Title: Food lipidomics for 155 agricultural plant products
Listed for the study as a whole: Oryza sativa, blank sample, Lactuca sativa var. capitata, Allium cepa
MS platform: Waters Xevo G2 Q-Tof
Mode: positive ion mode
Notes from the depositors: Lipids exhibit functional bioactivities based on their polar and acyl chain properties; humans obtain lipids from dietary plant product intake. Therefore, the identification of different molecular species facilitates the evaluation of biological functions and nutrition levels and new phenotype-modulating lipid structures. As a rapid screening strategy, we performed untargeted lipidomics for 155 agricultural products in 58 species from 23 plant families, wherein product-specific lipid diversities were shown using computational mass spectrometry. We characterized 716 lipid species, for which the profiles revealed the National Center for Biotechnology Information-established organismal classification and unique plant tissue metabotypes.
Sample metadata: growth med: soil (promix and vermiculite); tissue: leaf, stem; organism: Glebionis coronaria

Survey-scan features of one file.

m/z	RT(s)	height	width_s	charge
188.959	4	5.5e2	2	-
149.935	5	4.6e2	1	-
196.994	6	3.1e2	2	-
149.021	7	3.2e2	3	-
197.005	7	4.8e2	2	-
188.961	7	5.2e2	4	-
146.983	10	3.9e2	3	-
118.089	10	4.1e2	3	-
149.932	11	7.1e2	7	-
188.956	11	6.2e2	4	-
197.000	11	6.5e2	3	-
188.960	11	4.9e2	2	-
170.131	12	4.7e2	1	-
170.123	12	3.8e2	1	-
188.968	12	2.9e2	1	-
155.973	13	3.8e2	3	-
190.959	13	6.2e2	2	-
171.149	13	3.1e2	2	-
188.960	14	3.6e2	7	-
176.014	14	3.1e2	1	-
138.055	15	1.4e3	5	-
160.131	15	4.4e2	1	-
169.122	15	3.8e2	2	-
219.027	15	3.6e2	2	-
184.084	15	9.2e2	3	-
118.090	15	6.1e2	2	-
203.117	15	5.1e2	2	-
240.867	15	4.2e2	3	-
291.084	15	9.2e2	3	-
104.109	15	4.6e2	4	-
427.128	15	4.5e2	4	-
116.071	15	3.3e2	6	-
134.116	15	3.3e2	2	-
335.110	16	1.2e3	6	-
156.041	16	9.9e2	3	-
194.946	16	6.6e2	4	-
231.089	16	6.1e2	5	-
122.926	16	5.8e2	3	-
139.057	16	5.4e2	4	-
420.067	16	4.9e2	5	-
277.067	16	4.9e2	3	-
130.161	16	4.7e2	5	-
337.062	16	3.9e2	5	-
189.038	16	3.9e2	5	-
235.154	16	3.3e2	4	-
296.115	17	1.4e3	5	-
118.085	17	1.3e3	5	-
363.140	17	1.2e3	4	-
305.067	17	1.2e3	4	-
357.139	17	8.1e2	7	-
399.135	17	7.7e2	5	-
223.117	17	7.1e2	6	-
317.101	17	7.0e2	3	-
238.093	17	6.4e2	5	-
207.140	17	6.3e2	8	-
135.105	18	7.9e2	3	-
195.128	18	7.5e2	6	-
203.056	18	7.1e2	10	-
166.084	18	4.4e2	3	-
211.097	18	3.0e2	4	-
385.154	19	1.3e3	6	-
193.050	19	1.0e3	6	-
249.058	19	8.9e2	5	-
223.080	19	8.3e2	5	-
303.137	19	7.0e2	5	-
387.140	19	6.7e2	7	-
373.139	19	5.8e2	6	-
345.133	19	4.5e2	6	-
182.191	19	4.3e2	4	-
203.124	20	5.5e2	5	-
209.122	20	4.9e2	7	-
121.032	20	4.0e2	6	-
645.283	20	4.0e2	5	-
265.099	20	3.6e2	5	-
359.164	20	3.6e2	5	-
403.189	20	3.3e2	6	-
153.127	20	3.0e2	9	-
643.265	21	7.4e2	5	-
209.153	21	6.5e2	7	-
425.178	21	5.6e2	4	-
213.149	21	5.6e2	6	-
645.297	21	5.1e2	5	-
167.107	21	4.9e2	6	-
135.117	21	4.7e2	6	-
155.108	21	3.8e2	6	-
179.107	21	3.4e2	6	-
673.283	21	3.2e2	3	-
361.090	21	7.0e2	5	-
121.029	21	5.5e2	5	-
217.034	21	5.2e2	2	-
137.135	21	4.1e2	4	-
267.164	21	3.6e2	7	-
127.113	21	3.6e2	5	-
420.222	22	8.4e2	6	-
269.171	22	4.7e2	5	-
185.152	22	4.6e2	3	-
171.139	22	4.5e2	3	-
285.169	22	4.5e2	4	-
137.097	22	2.9e2	5	-
171.153	22	6.7e2	4	-
